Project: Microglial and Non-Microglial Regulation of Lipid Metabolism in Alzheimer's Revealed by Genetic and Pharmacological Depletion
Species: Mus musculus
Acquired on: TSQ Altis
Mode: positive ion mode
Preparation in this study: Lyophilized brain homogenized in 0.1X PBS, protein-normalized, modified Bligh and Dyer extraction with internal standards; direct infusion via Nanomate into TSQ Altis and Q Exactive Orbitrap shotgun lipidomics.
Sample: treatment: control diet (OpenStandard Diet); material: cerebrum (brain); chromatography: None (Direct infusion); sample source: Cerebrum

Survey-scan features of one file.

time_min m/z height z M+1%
0.42 984.7 2.4e5 - -
0.42 553.1 2.1e5 - -
0.43 879.6 4.1e5 - -
0.43 647.7 2.3e5 - -
0.45 975.4 3.1e5 - -
0.45 827.2 2.3e5 - -
0.47 925.1 2.8e5 - -
0.48 673.4 1.5e6 - -
0.50 721.5 7.3e5 - -
0.50 578.7 2.2e5 - -
0.50 939.6 2.2e5 - -
0.50 918.5 2.1e5 - -
0.52 667.4 2.8e5 - -
0.52 851.9 2.2e5 - -
0.52 928.4 2.2e5 - -
0.53 715.2 2.9e5 - -
0.53 885.2 2.3e5 - -
0.55 675.2 3.8e5 - -
0.55 554.6 2.1e5 - -
0.55 970.2 2.1e5 - -
0.55 621.7 2.1e5 - -
0.57 894.5 4.6e5 - -
0.57 597.5 3.8e5 - -
0.57 896.4 2.1e5 - -
0.58 930.6 5.3e5 - -
0.58 513.0 3.7e5 - -
0.58 559.8 2.3e5 - -
0.60 888.6 4.6e5 1 88
0.60 749.8 2.9e5 - -
0.60 995.4 2.9e5 - -
0.62 916.7 5.5e5 - -
0.62 646.6 3.4e5 - -
0.62 716.3 2.3e5 - -
0.63 720.7 5.8e5 - -
0.63 590.4 4.4e5 - -
0.65 710.8 4.1e5 - -
0.65 956.9 3.1e5 - -
0.65 958.3 2.4e5 - -
0.67 824.5 5.6e5 - -
0.67 825.3 5.4e5 - -
0.67 827.3 2.9e5 - -
0.67 644.7 2.2e5 - -
0.67 675.8 2.2e5 1 70
0.68 845.7 5.5e5 - -
0.68 745.8 3.8e5 - -
0.68 672.6 2.5e5 - -
0.68 955.1 2.4e5 - -
0.68 884.2 2.1e5 - -
0.72 533.3 2.7e5 - -
0.72 668.8 2.1e5 - -
0.73 869.4 2.5e5 - -
0.73 857.0 2.3e5 - -
0.73 888.2 2.1e5 - -
0.73 893.1 2.1e5 - -
0.75 883.8 4.0e5 - -
0.75 983.7 2.3e5 - -
0.77 891.2 2.9e5 1 66
0.77 889.7 2.7e5 - -
0.78 651.8 3.5e5 - -
0.78 686.0 2.3e5 - -
0.78 651.1 2.1e5 - -
0.80 927.4 2.5e5 - -
0.80 557.4 2.3e5 - -
0.80 910.5 2.2e5 - -
0.80 951.9 2.1e5 - -
0.80 960.1 2.1e5 1 94
0.82 825.7 5.6e5 - -
0.82 826.6 5.1e5 - -
0.82 899.3 2.7e5 - -
0.82 860.4 2.7e5 - -
0.82 673.6 2.2e5 - -
0.83 881.7 3.3e5 - -
0.83 880.8 3.3e5 - -
0.83 969.3 3.0e5 - -
0.83 731.3 3.0e5 - -
0.83 747.9 2.7e5 - -
0.83 515.4 2.5e5 - -
0.85 922.2 2.3e5 1 90
0.87 593.2 3.2e5 - -
0.87 594.5 3.0e5 - -
0.89 550.4 4.6e5 - -
0.90 893.6 4.4e5 1 60
0.90 978.8 3.1e5 - -
0.90 827.4 2.8e5 - -
0.90 895.7 2.6e5 - -
0.90 887.3 2.2e5 - -
0.90 929.2 2.2e5 - -
0.90 882.2 2.1e5 - -
0.92 567.4 5.7e5 - -
0.92 896.5 4.3e5 - -
0.92 898.7 4.0e5 - -
0.92 811.2 3.6e5 - -
0.92 970.7 3.6e5 - -
0.92 664.2 2.9e5 - -
0.92 595.2 2.9e5 - -
0.92 643.8 2.6e5 - -
0.92 566.7 2.1e5 - -
0.92 879.9 2.1e5 - -
0.92 558.2 2.1e5 - -
0.92 954.8 2.1e5 - -
